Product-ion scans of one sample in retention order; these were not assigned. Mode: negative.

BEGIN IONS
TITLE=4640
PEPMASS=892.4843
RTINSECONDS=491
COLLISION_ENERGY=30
185.0228 19
279.2326 23
280.2352 39
421.2426 29
422.2430 39
447.2504 66
448.2539 86
892.4833 100
END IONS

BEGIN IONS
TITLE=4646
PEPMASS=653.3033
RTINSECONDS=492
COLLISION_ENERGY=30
285.1275 9
653.3026 100
END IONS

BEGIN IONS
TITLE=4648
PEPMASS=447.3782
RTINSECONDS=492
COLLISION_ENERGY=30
110.9851 2
167.0112 6
185.0223 2
261.2229 1
279.2332 100
279.3328 1
END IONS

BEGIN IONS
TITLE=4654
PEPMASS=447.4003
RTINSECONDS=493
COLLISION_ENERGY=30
110.9852 3
167.0113 6
185.0220 2
279.2332 100
279.3326 1
END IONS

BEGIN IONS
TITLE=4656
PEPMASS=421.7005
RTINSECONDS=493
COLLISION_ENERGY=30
110.9848 38
167.0112 8
185.0223 100
186.0251 17
END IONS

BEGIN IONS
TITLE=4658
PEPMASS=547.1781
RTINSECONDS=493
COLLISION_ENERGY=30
164.9044 35
193.9073 32
194.9139 22
206.9146 14
249.9353 8
250.9462 13
266.9368 14
379.2855 100
533.9286 4
547.1795 15
END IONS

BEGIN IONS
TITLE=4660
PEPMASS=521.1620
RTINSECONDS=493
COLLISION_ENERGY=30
100.9335 18
164.9041 53
164.9959 11
178.8824 12
178.9205 30
193.9067 100
194.9157 37
249.9322 17
250.9415 50
266.9374 25
END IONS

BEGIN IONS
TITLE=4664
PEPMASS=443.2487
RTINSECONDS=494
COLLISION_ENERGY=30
359.1549 100
427.2163 56
END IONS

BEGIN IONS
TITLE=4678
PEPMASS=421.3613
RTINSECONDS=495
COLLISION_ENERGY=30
110.9596 1
110.9848 43
152.9956 8
167.0116 16
185.0219 100
185.0953 1
185.1042 1
185.1142 2
253.2178 10
END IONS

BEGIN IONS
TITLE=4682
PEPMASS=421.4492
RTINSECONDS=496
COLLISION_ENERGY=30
110.9850 44
152.9958 8
167.0111 14
185.0220 100
185.0947 1
185.1099 3
185.1233 1
253.2176 7
END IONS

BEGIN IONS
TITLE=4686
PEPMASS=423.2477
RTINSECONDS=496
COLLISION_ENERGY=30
110.9860 8
112.9882 4
167.0106 3
185.0221 12
186.0247 6
187.0254 8
255.2333 100
255.7321 2
END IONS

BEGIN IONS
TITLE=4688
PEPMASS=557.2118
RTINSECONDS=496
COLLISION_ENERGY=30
185.0216 100
253.2181 41
386.9587 10
421.2374 38
END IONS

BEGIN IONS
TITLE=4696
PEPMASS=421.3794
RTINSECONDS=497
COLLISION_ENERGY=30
110.9849 39
152.9954 9
167.0112 16
185.0220 100
185.0954 1
185.1048 1
185.1148 1
185.1230 1
253.2170 9
END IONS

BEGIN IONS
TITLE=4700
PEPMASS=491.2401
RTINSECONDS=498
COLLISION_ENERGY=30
255.2330 100
END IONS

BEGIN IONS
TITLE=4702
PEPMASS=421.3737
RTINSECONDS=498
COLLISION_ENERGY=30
110.9851 43
152.9958 8
167.0111 20
184.8823 1
185.0224 100
185.0937 2
185.2148 1
185.8855 1
186.2040 1
253.2180 11
END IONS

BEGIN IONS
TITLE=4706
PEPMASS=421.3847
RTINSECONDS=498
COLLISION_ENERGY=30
110.9848 39
152.9954 9
167.0113 14
185.0220 100
185.0963 3
185.1050 1
185.1593 1
252.0421 1
253.2175 8
END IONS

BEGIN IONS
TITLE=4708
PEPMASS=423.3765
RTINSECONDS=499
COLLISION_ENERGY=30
110.9850 2
185.0223 3
255.2330 100
255.3204 1
END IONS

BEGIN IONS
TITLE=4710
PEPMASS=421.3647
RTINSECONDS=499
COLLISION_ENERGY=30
110.9850 52
152.9952 11
167.0113 18
185.0223 100
185.0935 2
185.1050 2
185.1952 3
185.8501 1
185.8846 2
253.2173 10
END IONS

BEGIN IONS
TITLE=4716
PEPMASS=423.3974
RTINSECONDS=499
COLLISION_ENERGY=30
167.0118 1
185.0227 2
255.2330 100
255.3203 2
END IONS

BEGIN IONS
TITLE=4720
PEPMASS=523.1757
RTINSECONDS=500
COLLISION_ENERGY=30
164.9063 64
178.8849 61
193.9074 100
194.9149 85
255.2365 50
END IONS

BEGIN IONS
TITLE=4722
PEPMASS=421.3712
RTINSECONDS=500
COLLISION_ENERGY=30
110.9600 2
110.9847 50
152.9951 10
167.0108 17
184.8819 2
184.8966 1
185.0223 100
185.0940 2
185.8839 2
253.2180 9
END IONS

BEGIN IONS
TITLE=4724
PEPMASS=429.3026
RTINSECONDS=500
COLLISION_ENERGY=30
117.0345 100
161.0256 45
387.2902 43
429.2993 62
END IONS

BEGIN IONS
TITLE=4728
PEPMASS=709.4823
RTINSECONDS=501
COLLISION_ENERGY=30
279.2332 100
709.4860 6
END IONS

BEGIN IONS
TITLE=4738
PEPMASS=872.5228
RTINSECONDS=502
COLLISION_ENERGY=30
100.9334 73
130.9433 100
END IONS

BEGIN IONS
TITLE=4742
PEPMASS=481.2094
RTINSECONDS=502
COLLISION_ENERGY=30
245.0434 17
255.2340 100
END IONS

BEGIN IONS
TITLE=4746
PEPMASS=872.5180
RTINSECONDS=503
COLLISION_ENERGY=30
100.9342 76
130.9438 100
END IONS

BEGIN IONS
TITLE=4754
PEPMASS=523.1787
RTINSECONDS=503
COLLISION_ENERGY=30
164.9042 42
178.8824 56
178.9217 31
185.8859 14
194.9150 35
252.9163 29
255.2388 41
523.1745 100
END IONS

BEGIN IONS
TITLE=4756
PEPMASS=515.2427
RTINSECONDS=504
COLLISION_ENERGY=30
173.0462 7
279.2343 100
353.0848 6
END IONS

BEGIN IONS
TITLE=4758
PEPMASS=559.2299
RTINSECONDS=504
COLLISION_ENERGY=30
255.2330 100
255.5288 5
423.2505 19
END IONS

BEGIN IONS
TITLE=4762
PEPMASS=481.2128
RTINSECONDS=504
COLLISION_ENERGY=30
152.9942 17
245.0426 27
253.2174 26
255.2332 100
END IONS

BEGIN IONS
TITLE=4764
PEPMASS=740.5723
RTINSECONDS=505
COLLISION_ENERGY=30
560.5027 100
END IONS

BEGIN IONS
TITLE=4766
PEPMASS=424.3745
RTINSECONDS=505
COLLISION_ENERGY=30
167.0107 1
255.2330 27
256.2363 100
256.3226 1
END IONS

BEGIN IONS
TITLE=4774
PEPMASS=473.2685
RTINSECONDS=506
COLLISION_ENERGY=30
305.2488 100
324.9065 4
END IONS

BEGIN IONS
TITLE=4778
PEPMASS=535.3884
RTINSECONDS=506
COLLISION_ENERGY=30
323.2659 100
END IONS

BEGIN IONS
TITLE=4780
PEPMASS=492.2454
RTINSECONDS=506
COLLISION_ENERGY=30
255.2315 27
256.2364 100
END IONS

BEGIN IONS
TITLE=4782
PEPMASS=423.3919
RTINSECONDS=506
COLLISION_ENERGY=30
185.0217 1
255.2331 100
END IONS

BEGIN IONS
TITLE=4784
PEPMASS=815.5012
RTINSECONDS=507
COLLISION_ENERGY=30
815.4998 100
END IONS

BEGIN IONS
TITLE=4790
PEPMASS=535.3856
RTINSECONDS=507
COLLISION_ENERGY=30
255.2318 100
END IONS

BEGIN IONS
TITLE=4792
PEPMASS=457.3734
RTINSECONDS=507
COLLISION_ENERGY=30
295.2430 7
313.2608 15
385.3160 100
457.3725 43
END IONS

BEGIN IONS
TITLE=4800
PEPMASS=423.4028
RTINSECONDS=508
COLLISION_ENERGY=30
185.0234 1
255.2332 100
255.3196 2
END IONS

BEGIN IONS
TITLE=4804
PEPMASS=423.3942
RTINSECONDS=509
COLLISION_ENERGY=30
185.0219 2
255.2330 100
END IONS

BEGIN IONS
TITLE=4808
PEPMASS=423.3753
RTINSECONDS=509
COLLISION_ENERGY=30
185.0234 1
255.2330 100
END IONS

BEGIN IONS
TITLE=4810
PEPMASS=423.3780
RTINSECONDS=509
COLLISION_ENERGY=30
185.0227 2
255.2330 100
END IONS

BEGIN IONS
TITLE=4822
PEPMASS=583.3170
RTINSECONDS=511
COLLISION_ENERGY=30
143.1443 4
583.3162 100
END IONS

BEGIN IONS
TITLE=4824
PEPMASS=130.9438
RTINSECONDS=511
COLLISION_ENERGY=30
100.9345 100
END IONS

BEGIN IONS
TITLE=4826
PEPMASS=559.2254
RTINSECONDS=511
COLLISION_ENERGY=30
255.2331 100
423.2547 39
END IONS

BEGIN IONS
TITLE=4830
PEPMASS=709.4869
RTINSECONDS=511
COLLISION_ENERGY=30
163.3601 6
279.2334 100
697.9957 6
END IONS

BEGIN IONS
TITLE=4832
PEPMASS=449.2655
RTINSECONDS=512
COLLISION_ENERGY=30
281.2478 100
END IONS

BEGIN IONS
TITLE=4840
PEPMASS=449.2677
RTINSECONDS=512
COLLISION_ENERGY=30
281.2483 100
END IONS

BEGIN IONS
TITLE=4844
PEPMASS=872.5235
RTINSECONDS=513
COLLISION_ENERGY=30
100.9328 40
130.9436 100
478.9020 3
END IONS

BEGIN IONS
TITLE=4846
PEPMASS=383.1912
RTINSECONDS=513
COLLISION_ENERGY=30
116.9289 100
117.2472 7
END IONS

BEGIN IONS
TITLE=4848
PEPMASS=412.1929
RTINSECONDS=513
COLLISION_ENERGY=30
101.9425 76
283.2628 100
END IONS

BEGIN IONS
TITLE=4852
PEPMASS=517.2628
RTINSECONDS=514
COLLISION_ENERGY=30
159.0847 65
281.2496 100
END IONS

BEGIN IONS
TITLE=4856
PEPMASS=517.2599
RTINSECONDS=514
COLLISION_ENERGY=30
159.0857 20
281.2487 100
END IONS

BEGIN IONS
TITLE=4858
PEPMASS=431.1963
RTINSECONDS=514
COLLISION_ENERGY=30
102.9325 68
289.1451 62
291.1608 100
337.1652 64
END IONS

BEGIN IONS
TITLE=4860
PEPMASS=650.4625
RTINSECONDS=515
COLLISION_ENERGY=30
283.2634 21
366.1884 89
650.4586 100
END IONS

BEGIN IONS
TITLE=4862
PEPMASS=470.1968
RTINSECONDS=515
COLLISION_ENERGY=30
216.7406 31
381.2109 100
END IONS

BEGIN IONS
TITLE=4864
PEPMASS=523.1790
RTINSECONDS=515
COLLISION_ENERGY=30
193.9084 100
404.7718 58
END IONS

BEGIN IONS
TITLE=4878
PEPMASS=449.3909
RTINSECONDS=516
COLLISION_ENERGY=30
167.0110 1
185.0229 1
281.2487 100
END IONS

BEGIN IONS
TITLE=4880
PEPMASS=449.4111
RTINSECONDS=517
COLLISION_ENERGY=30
185.0219 2
281.2486 100
281.3508 5
END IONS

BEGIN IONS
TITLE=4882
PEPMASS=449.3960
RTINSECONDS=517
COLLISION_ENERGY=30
185.0222 2
281.2487 100
281.3513 3
END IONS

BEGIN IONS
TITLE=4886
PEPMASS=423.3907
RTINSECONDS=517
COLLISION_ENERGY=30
110.9852 2
167.0108 5
185.0221 2
255.2331 100
255.3184 1
END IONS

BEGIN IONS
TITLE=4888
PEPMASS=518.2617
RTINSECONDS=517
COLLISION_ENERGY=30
281.2456 20
282.2529 100
END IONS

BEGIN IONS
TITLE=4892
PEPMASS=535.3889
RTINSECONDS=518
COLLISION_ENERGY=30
255.2340 100
489.3773 82
END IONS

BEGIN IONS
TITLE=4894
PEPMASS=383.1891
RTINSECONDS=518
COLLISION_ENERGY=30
100.9338 13
116.9282 100
END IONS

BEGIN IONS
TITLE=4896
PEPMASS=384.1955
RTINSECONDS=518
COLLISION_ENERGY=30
116.9277 100
END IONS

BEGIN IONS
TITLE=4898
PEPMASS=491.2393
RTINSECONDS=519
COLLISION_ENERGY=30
167.0112 8
255.2333 100
423.2530 3
END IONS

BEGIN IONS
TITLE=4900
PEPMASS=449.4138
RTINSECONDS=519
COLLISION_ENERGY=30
185.0218 2
281.2488 100
END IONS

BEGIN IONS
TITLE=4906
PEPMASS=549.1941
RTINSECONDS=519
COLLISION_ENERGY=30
100.1973 45
164.9035 100
221.3346 90
END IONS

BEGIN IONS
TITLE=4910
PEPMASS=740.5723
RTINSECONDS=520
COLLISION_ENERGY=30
560.5081 100
740.5758 84
END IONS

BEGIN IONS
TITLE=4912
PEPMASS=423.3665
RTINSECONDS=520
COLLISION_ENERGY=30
110.9849 2
167.0117 6
185.0228 3
255.2330 100
255.3075 1
END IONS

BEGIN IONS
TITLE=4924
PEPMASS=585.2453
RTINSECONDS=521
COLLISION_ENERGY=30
212.4109 4
281.2487 100
449.2650 25
END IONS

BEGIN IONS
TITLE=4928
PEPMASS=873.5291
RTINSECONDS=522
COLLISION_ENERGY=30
100.9331 31
130.9440 100
END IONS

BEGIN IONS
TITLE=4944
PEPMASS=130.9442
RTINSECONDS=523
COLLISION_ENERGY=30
100.9331 100
END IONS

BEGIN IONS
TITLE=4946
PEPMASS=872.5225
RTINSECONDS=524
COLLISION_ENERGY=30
100.9335 62
130.9443 100
END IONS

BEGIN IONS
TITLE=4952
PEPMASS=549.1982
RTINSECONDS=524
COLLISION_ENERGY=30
194.9138 100
549.1902 61
END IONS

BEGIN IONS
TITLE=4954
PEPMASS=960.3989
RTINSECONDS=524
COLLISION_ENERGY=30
117.2998 100
END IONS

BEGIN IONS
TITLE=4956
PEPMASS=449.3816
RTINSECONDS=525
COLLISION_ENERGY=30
167.0112 1
185.0229 2
281.2488 100
281.3520 4
END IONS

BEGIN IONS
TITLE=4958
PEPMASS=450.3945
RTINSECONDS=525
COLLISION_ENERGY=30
136.9979 2
281.2481 22
282.2517 100
282.3318 2
282.3490 2
END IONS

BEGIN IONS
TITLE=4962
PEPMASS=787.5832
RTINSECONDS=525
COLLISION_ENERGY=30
179.0589 19
561.5114 40
579.5204 24
741.5775 100
END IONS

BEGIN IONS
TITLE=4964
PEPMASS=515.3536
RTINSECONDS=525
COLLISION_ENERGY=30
279.2331 17
347.2599 43
353.2504 23
515.3545 100
END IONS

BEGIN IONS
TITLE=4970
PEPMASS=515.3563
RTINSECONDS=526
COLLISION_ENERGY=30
347.2589 33
365.2463 10
515.3521 100
END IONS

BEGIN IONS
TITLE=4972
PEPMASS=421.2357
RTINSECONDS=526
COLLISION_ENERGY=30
185.0215 100
END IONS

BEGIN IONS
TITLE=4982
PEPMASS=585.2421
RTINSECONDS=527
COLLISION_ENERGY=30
281.2488 100
449.2679 36
END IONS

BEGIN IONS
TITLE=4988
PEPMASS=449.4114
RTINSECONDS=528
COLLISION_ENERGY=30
185.0218 1
281.2488 100
281.3404 3
END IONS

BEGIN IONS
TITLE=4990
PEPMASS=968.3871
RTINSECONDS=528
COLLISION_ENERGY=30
197.4747 100
END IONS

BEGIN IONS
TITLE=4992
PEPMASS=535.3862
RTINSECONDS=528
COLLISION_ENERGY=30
535.3489 100
END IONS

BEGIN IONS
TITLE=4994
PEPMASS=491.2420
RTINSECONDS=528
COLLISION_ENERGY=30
255.2327 100
END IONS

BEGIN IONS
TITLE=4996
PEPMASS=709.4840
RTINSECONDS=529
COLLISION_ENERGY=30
279.2333 100
END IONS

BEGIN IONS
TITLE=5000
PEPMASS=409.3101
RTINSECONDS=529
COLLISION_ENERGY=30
335.2384 9
409.3113 100
END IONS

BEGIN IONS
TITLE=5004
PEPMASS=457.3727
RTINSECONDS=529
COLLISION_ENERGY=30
313.2565 15
385.1827 5
385.3141 100
457.3730 42
END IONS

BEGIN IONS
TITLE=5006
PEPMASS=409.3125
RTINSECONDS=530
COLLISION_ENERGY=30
335.2383 6
409.3125 100
END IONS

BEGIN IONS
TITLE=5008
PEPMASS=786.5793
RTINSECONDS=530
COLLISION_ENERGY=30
179.0557 15
560.5062 29
578.5213 20
740.5721 100
END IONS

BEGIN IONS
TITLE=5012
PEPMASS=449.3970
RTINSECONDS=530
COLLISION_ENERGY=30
110.9858 2
167.0113 4
185.0223 2
281.2485 100
281.3380 2
281.7870 1
END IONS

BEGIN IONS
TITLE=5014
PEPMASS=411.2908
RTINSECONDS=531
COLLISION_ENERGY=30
145.0276 62
411.2910 100
END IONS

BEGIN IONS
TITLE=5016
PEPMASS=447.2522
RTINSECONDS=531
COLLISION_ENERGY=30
279.2330 100
END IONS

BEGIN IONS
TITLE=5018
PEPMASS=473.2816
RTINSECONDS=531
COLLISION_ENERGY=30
473.2847 100
END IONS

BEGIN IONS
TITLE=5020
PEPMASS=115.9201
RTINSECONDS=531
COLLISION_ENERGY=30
110.4580 100
END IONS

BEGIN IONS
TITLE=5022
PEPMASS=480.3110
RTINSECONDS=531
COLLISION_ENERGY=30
171.0090 26
406.2708 24
480.3145 100
END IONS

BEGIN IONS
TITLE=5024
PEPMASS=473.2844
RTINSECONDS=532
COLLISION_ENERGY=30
473.2842 100
END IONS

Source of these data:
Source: Ipomoea batatas
Mass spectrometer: Shimadzu LCMS-9030
Preparation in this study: Leaves ground in liquid nitrogen, extracted with 80% ice-cold methanol, sonicated, centrifuged, filtered (0.22 µm). Reversed-phase C18 UHPLC, Shimadzu LCMS-9030 qTOF, negative mode.
Study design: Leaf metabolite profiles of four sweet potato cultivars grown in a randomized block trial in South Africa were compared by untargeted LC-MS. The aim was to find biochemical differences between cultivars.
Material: leaves
Extract: 80% methanol
Strain: Blesbok
Method: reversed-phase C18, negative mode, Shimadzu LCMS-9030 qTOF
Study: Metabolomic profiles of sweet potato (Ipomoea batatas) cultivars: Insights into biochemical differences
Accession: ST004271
